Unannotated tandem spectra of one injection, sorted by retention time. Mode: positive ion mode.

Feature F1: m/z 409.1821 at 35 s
129.068:25 130.066:12 169.017:16 201.108:17 204.007:17 247.103:13 250.047:11 251.082:18 254.839:15 289.069:18 293.102:17 294.946:14 295.157:15 296.063:16 298.158:12 302.858:11 304.871:19 313.145:14 315.942:22 340.200:13 349.188:48 351.684:17 357.850:15 360.871:16 391.193:23 407.189:272 407.327:16 409.183:999

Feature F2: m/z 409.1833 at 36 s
121.976:13 130.067:16 145.020:12 165.971:16 175.010:16 178.996:13 181.044:14 181.133:11 185.134:15 202.031:17 219.011:13 223.155:14 226.060:12 237.018:17 255.204:15 262.837:15 274.163:13 275.880:12 310.719:20 322.133:11 323.909:15 336.922:12 349.181:28 350.182:11 407.083:15 407.191:290 407.254:14 409.183:999

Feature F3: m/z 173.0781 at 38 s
84.959:95 85.961:113 90.947:107 102.973:83 103.024:77 107.944:89 111.985:131 116.071:134 122.020:107 123.151:54 125.983:98 130.964:166 146.958:101 148.038:74 149.946:89 149.960:86 150.016:202 173.075:999

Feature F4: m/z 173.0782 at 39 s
84.959:54 86.095:75 102.973:47 107.953:72 109.088:65 111.085:75 113.054:46 116.972:44 118.982:51 126.964:39 127.105:49 128.106:67 131.927:42 132.099:44 133.052:103 137.092:77 148.974:74 149.078:67 149.938:46 150.017:112 152.984:77 159.081:67 173.079:999

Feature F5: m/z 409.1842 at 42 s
131.975:17 149.055:31 165.972:33 189.005:26 189.048:57 200.969:20 202.959:27 229.036:20 235.047:20 251.083:27 252.945:21 266.998:25 289.951:17 300.184:22 304.030:20 319.133:25 322.127:37 331.774:32 334.064:20 349.185:139 350.165:25 355.847:17 357.239:20 380.764:18 383.895:23 388.875:18 407.190:722 409.184:999

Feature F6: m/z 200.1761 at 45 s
95.087:76 97.974:133 114.973:314 116.977:124 123.078:184 124.083:136 128.954:48 132.107:70 135.944:143 146.963:105 153.952:108 158.954:79 174.974:73 175.975:146 176.973:412 194.030:98 200.174:999

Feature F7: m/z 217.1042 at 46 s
84.959:45 111.043:69 130.055:43 134.995:104 144.042:73 144.081:210 153.954:76 157.178:48 161.048:66 164.073:59 173.077:57 174.010:50 175.074:83 184.972:21 191.058:54 192.965:47 195.017:62 198.117:62 201.114:62 207.051:67 217.103:999

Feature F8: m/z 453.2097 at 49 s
109.103:12 121.099:14 138.959:16 192.935:12 228.103:15 238.040:13 270.922:15 272.083:16 274.085:14 279.856:12 298.118:13 299.264:16 311.931:12 316.964:12 337.208:14 348.952:19 359.738:19 389.155:13 393.159:12 393.211:34 394.215:20 421.789:15 430.086:13 432.817:13 436.162:15 450.231:24 451.214:357 453.210:999

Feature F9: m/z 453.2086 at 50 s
87.044:10 105.067:9 120.082:11 142.059:11 175.083:9 177.056:13 196.067:9 197.153:8 199.153:8 213.131:9 236.048:9 241.057:10 260.898:8 305.087:11 336.184:12 343.136:8 359.929:10 381.045:9 386.796:10 391.378:9 393.205:31 393.738:10 393.915:9 415.204:9 417.190:8 433.165:9 451.215:311 453.209:999

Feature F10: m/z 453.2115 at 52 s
161.134:26 180.104:26 188.928:25 221.004:26 224.107:25 239.092:43 241.074:24 250.945:28 259.107:23 260.148:27 282.029:27 296.819:29 315.844:31 325.937:41 343.374:21 347.967:31 357.974:38 369.177:24 374.993:38 393.063:34 393.208:89 394.213:41 409.037:27 409.101:30 423.269:34 446.685:25 451.219:566 453.209:999

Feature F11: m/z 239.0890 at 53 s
89.060:174 107.049:64 119.045:37 123.042:62 123.114:82 133.082:69 135.038:95 137.053:75 143.084:26 173.133:54 193.124:60 194.124:95 205.949:71 210.954:64 214.931:82 216.907:58 239.087:999

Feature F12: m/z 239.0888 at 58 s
85.064:69 107.075:102 115.049:105 133.084:179 151.096:43 167.013:84 170.936:79 194.053:92 209.941:89 221.105:59 239.090:999

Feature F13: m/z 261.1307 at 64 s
131.973:199 150.950:130 159.052:138 191.104:105 202.059:87 219.019:159 236.954:90 259.126:134 261.129:999

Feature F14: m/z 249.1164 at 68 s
119.001:52 143.073:101 161.065:180 163.031:262 181.040:251 189.041:33 205.089:71 244.977:71 249.117:999

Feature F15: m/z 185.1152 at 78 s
84.960:57 98.973:94 111.061:59 112.974:84 113.963:124 113.986:63 116.969:27 116.985:73 117.977:200 118.977:67 119.947:53 120.862:29 131.971:65 134.956:37 143.958:33 147.066:104 159.012:128 159.963:73 160.904:65 160.966:67 161.046:67 161.954:29 161.972:69 163.943:55 173.064:128 179.956:61 181.949:61 185.115:999

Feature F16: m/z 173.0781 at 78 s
84.957:62 99.007:122 108.086:155 116.050:128 120.979:80 130.966:119 131.970:116 149.903:107 149.940:101 150.012:274 162.012:51 167.950:104 173.077:999

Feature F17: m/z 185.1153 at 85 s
84.083:140 84.960:144 93.067:54 97.972:109 98.968:229 104.943:82 114.966:249 117.979:634 124.893:128 131.082:117 132.968:101 134.986:124 145.934:152 156.141:194 156.960:113 157.138:101 158.998:140 160.144:101 160.965:78 161.968:62 179.962:117 181.952:229 185.117:999

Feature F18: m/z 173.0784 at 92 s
84.957:68 89.938:92 113.062:66 122.017:56 136.068:78 145.082:84 146.892:64 147.075:50 149.942:84 150.016:124 156.909:68 156.984:46 157.145:74 159.086:64 173.080:999

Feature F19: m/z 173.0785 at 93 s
84.961:149 109.104:173 118.055:70 125.064:149 132.032:80 143.994:106 147.071:133 148.978:110 149.935:50 149.964:70 150.012:110 155.102:76 160.978:159 167.951:199 169.950:93 173.077:999

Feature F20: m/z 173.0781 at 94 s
87.046:99 88.013:152 97.987:103 101.940:132 102.947:83 120.066:149 120.978:126 131.964:83 131.998:142 136.075:136 138.069:132 139.018:165 145.075:268 147.076:172 149.924:112 149.940:112 149.956:132 150.012:195 150.080:142 155.104:76 159.084:116 167.948:132 173.078:999

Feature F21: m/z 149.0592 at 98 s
84.958:123 85.049:156 97.063:135 105.041:147 112.044:94 121.066:741 149.059:999

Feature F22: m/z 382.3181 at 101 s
119.050:24 156.140:290 157.136:33 161.057:27 181.137:29 183.148:999 184.151:210 187.973:23 209.025:29 215.032:34 228.062:40 230.110:30 262.865:38 276.931:32 281.963:26 295.838:21 295.975:25 297.942:32 302.010:28 313.030:23 320.915:25 331.225:27 333.982:25 340.830:28 363.123:52 367.240:26 370.831:29 375.226:25

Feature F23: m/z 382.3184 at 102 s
134.091:34 136.077:28 140.070:24 156.137:396 157.140:49 158.141:27 183.149:999 184.156:119 199.132:28 200.178:46 211.050:26 212.090:29 219.933:45 219.981:29 220.131:31 221.150:27 230.100:31 246.007:32 248.111:35 251.092:24 271.171:38 277.058:46 278.846:23 282.983:24 283.159:24 293.193:31 298.885:28 380.306:29

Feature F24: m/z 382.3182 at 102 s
81.069:39 87.040:32 156.138:246 157.056:26 178.124:35 183.150:999 184.152:196 189.029:28 227.953:26 230.069:23 246.018:33 248.114:59 253.134:24 275.131:28 278.982:24 293.105:36 293.200:37 299.057:21 309.121:21 313.203:33 316.017:42 327.865:31 331.215:29 333.149:22 335.157:23 340.084:34 352.128:41 362.075:37

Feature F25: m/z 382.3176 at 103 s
85.065:23 103.959:35 120.045:24 121.025:21 136.077:34 156.139:266 183.112:23 183.150:999 184.157:108 185.151:24 199.139:22 201.070:22 212.102:29 218.953:22 227.005:28 229.954:27 230.038:20 245.105:23 245.138:22 256.052:35 259.002:21 278.754:28 313.019:20 323.203:24 335.161:31 338.912:23 375.922:23 380.073:28

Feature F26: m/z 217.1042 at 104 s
121.103:98 152.988:98 158.113:66 174.935:56 188.048:64 195.935:96 200.074:109 217.105:999

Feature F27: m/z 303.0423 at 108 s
121.065:236 125.041:267 132.992:147 135.048:170 166.978:321 170.975:163 171.898:135 184.993:256 195.008:232 197.021:182 205.984:135 208.992:480 212.109:209 213.020:174 215.030:135 226.999:143 229.031:132 238.998:260 246.057:135 257.010:999 271.013:135 275.016:166 280.021:585 280.909:182 292.181:151 292.950:143 297.036:163 301.125:205

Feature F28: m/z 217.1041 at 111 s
131.002:89 145.965:97 184.930:89 192.967:97 198.004:132 207.012:121 217.105:999

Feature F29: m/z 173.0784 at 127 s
84.961:94 113.963:97 127.074:33 131.930:67 131.975:83 148.975:169 148.994:89 149.939:122 150.013:103 153.950:67 162.014:61 164.029:80 167.945:111 171.051:103 173.080:999

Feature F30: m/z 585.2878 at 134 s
139.009:22 525.287:146 526.294:39 583.296:999 585.287:652

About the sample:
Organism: Homo sapiens
Mass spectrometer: maXis
Material: feces (swab extract)
Extract: 90% ethanol-water
Project: AMG Veg 500 09222016
